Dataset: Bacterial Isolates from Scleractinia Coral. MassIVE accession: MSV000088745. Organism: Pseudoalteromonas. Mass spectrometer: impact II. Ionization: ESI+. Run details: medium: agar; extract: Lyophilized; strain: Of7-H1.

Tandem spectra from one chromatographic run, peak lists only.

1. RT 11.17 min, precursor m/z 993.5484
511.2807/100; 493.2704/19; 475.2599/10; 420.2172/10; 311.2580/6; 392.2234/4

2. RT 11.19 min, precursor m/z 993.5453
511.2809/100; 493.2704/17; 475.2600/11; 420.2183/11; 311.2589/6; 253.1591/5
279.1753/4

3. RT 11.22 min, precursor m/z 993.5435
511.2799/100; 493.2705/17; 420.2177/10; 475.2603/10; 311.2580/7; 253.1591/4
229.1588/4

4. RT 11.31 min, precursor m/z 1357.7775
438.2611/100; 875.5150/47; 297.2420/28; 420.2511/18

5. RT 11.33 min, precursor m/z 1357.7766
438.2621/100; 875.5140/47; 297.2430/27; 420.2510/17

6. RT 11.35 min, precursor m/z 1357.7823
438.2615/100; 875.5151/47; 297.2427/23; 420.2507/16

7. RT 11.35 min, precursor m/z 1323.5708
473.2721/100; 1323.5710/54; 329.0175/45; 1321.5710/40; 331.0157/37; 246.1452/20
884.3179/20; 131.0491/20; 886.3165/20; 360.1874/15

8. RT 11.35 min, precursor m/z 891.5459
438.2612/100; 297.2426/67; 282.2802/13; 891.5432/5; 216.0630/4

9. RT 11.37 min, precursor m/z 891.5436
438.2614/100; 297.2433/72; 282.2794/13; 891.5462/5; 216.0639/4

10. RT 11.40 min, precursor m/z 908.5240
426.2615/100; 285.2427/74; 282.2805/10; 408.2507/5

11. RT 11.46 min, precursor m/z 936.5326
426.2614/100; 285.2428/65; 282.2793/20; 408.2513/5; 511.2808/5; 454.2913/4

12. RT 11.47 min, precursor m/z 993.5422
511.2797/100; 493.2693/19; 475.2598/10; 420.2169/10; 311.2591/5; 229.1593/4

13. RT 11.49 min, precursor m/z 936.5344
426.2610/100; 285.2428/66; 282.2791/20; 408.2510/6; 511.2807/5

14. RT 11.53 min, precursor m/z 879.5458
426.2610/100; 285.2425/84; 311.2578/81; 452.2767/39; 282.2791/11; 877.5292/8
879.5430/6

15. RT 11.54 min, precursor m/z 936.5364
311.2577/100; 452.2774/45; 426.2610/44; 285.2419/28; 282.2790/22

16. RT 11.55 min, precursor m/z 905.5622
311.2576/100; 452.2762/45; 312.2610/20; 282.2790/5

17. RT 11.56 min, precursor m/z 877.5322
311.2584/100; 426.2612/43; 285.2425/42; 452.2762/39; 877.5287/11

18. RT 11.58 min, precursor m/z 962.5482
311.2576/100; 452.2766/51; 312.2610/19; 511.2802/4

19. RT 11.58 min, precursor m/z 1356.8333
311.2578/100; 452.2767/37; 903.5439/21

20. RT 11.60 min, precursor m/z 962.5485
311.2583/100; 452.2769/48; 312.2617/19

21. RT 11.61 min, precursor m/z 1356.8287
311.2580/100; 452.2769/37; 903.5465/20

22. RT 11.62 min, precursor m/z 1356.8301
311.2581/100; 452.2775/38; 903.5453/21; 1354.8169/4

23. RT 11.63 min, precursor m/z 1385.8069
311.2582/100; 452.2774/40; 903.5462/27

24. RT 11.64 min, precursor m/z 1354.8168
311.2576/100; 452.2769/43; 903.5449/24; 1354.8153/6

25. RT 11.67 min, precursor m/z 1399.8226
311.2580/100; 452.2769/45; 903.5458/29

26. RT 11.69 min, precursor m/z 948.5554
311.2581/100; 452.2768/46; 312.2616/19

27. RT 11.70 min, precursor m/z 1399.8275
311.2580/100; 452.2768/42; 903.5452/28

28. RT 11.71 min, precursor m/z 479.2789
308.2953/100; 325.2741/41; 155.0105/28; 98.9842/15; 461.2657/8; 95.0866/5

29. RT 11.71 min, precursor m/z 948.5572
311.2581/100; 452.2773/50; 312.2616/19

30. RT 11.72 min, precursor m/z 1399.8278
311.2582/100; 452.2774/47; 903.5455/35; 459.2569/8

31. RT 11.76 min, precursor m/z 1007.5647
511.2791/100; 495.2840/66; 493.2694/23; 477.2741/19; 475.2593/12; 420.2157/10
229.1581/10; 279.1744/6; 458.2345/5; 321.1840/5

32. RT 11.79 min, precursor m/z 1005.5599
495.2844/100; 511.2798/87; 477.2743/26; 493.2699/20; 229.1586/12; 475.2609/11
420.2178/9; 1005.5572/6; 147.1169/5; 279.1739/5

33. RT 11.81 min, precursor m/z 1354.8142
452.2772/100; 903.5463/34; 311.2581/32; 434.2670/15; 1354.8149/10

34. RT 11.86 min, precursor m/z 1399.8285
452.2765/100; 903.5442/40; 311.2574/26; 434.2662/16

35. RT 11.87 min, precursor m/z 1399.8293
452.2770/100; 903.5453/39; 311.2581/25; 434.2666/16

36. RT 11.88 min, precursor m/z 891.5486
299.2578/100; 452.2768/47; 440.2768/36; 311.2578/34; 891.5446/11

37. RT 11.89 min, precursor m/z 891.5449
299.2584/100; 452.2774/49; 440.2771/38; 311.2586/36; 891.5451/11

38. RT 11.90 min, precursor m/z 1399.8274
452.2777/100; 903.5466/39; 311.2585/23; 434.2671/15

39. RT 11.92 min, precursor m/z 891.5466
299.2582/100; 452.2772/46; 440.2776/35; 311.2582/34; 891.5461/12

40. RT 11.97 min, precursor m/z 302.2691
273.1882/100; 242.2484/52; 83.0865/10; 69.0699/5

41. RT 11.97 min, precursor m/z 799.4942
495.2849/100; 305.2151/25; 273.1880/25; 477.2751/16; 147.1168/8; 183.0760/8
229.1585/8; 275.1035/7; 165.0665/5; 139.0865/4

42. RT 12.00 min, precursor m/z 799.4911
495.2838/100; 305.2142/31; 273.1883/23; 477.2736/17; 229.1584/10; 147.1165/9
275.1028/8; 183.0761/7; 165.0662/7; 213.1639/6

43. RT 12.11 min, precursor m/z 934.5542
440.2763/100; 299.2577/64; 495.2837/10; 418.2953/7; 422.2658/6; 436.3052/5
477.2741/5; 268.2638/4

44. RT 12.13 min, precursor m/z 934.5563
440.2765/100; 299.2581/64; 325.2743/27; 418.2963/15; 495.2858/13; 466.2927/12
436.3056/10; 477.2732/6; 268.2639/4; 934.5545/4

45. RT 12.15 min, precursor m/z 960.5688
325.2737/100; 466.2925/52; 326.2772/18

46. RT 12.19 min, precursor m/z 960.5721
325.2733/100; 466.2918/56; 326.2769/19; 495.2845/4

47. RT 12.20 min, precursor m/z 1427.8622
325.2734/100; 466.2922/47; 931.5751/31

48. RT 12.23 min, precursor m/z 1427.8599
325.2734/100; 466.2924/48; 931.5762/33

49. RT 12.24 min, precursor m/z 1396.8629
325.2733/100; 466.2921/43; 931.5759/26; 1396.8640/9

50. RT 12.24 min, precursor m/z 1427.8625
325.2733/100; 466.2925/46; 931.5748/31

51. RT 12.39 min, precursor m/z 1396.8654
466.2929/100; 931.5777/31; 325.2739/25; 448.2826/14; 1396.8633/11

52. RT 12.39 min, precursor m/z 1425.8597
466.2928/100; 931.5766/46; 325.2739/28; 448.2827/14; 960.5688/7; 353.2696/6
128.0709/5

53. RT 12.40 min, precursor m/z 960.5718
466.2923/100; 325.2735/56; 353.2688/11; 495.2856/9; 477.2748/7; 960.5697/6
448.2827/4

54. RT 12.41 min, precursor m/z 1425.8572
466.2927/100; 931.5771/45; 325.2741/25; 448.2825/16; 353.2688/10; 960.5711/8
494.2888/5

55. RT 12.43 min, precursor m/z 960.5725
466.2928/100; 325.2739/59; 353.2691/19; 495.2861/9; 477.2755/7; 960.5705/6
294.2797/4; 448.2823/4

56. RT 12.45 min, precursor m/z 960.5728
466.2930/100; 325.2742/61; 353.2690/21; 495.2869/10; 960.5712/7; 477.2758/7
448.2825/4

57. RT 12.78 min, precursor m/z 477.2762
158.0815/100; 227.1395/51; 339.2896/28; 477.2732/11; 79.0543/4

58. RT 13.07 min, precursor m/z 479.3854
158.0810/100; 227.1391/58; 479.3833/39; 339.2896/9

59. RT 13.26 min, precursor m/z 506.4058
104.1070/100; 506.4042/62; 132.1017/20

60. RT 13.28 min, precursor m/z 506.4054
104.1071/100; 506.4049/46; 132.1020/20
